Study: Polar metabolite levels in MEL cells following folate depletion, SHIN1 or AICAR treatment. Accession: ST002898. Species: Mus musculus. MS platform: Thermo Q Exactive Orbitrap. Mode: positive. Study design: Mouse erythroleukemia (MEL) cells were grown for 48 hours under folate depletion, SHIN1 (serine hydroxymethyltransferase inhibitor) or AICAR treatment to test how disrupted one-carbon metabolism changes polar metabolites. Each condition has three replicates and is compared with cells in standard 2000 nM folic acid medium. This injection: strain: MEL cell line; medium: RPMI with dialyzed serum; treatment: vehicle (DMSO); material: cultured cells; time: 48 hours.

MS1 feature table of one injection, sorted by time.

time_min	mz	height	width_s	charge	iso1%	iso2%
7.43	298.128	9.0e5	9	-	-	-
7.43	327.159	7.7e5	17	1	21	-
7.43	121.088	6.0e5	16	-	-	-
7.43	285.072	5.7e5	10	-	-	-
7.43	390.067	5.0e5	9	1	21	-
7.43	138.053	4.8e5	14	-	-	-
7.43	288.119	4.2e5	30	1	24	-
7.43	161.056	4.0e5	11	-	-	-
7.43	86.097	3.9e5	46	-	-	-
7.43	506.348	3.0e5	10	1	26	-
7.43	146.981	3.0e5	25	-	-	-
7.43	318.082	2.6e5	7	-	-	-
7.43	469.167	2.5e5	19	-	-	-
7.43	320.061	2.1e5	16	-	-	-
7.45	354.203	5.6e5	23	-	-	-
7.47	116.079	4.9e5	16	-	-	-
7.47	129.066	3.2e5	16	-	-	-
7.47	176.092	2.3e5	11	-	-	-
7.51	134.081	4.0e5	25	-	-	-
7.51	824.149	3.3e5	11	-	-	-
7.55	74.097	1.9e6	21	-	-	-
7.55	123.085	1.1e6	14	-	-	-
7.55	269.075	9.8e5	9	1	14	-
7.55	189.124	6.7e5	14	-	-	-
7.55	786.165	5.7e5	16	1	34	-
7.55	202.083	4.7e5	14	-	-	-
7.55	333.170	3.6e5	8	-	-	-
7.55	248.090	3.3e5	16	-	-	-
7.55	384.154	2.7e5	9	-	-	-
7.55	178.071	2.4e5	18	-	-	-
7.57	366.097	1.2e6	11	1	18	-
7.59	113.035	1.7e6	11	-	-	-
7.59	192.087	1.5e6	21	-	-	-
7.59	245.066	1.4e6	21	1	12	-
7.59	203.067	6.1e5	14	-	-	-
7.59	184.061	5.3e5	16	-	-	-
7.59	285.058	4.3e5	16	-	-	-
7.59	95.024	4.1e5	11	-	-	-
7.59	247.106	3.5e5	9	-	-	-
7.59	383.117	3.1e5	11	-	-	-
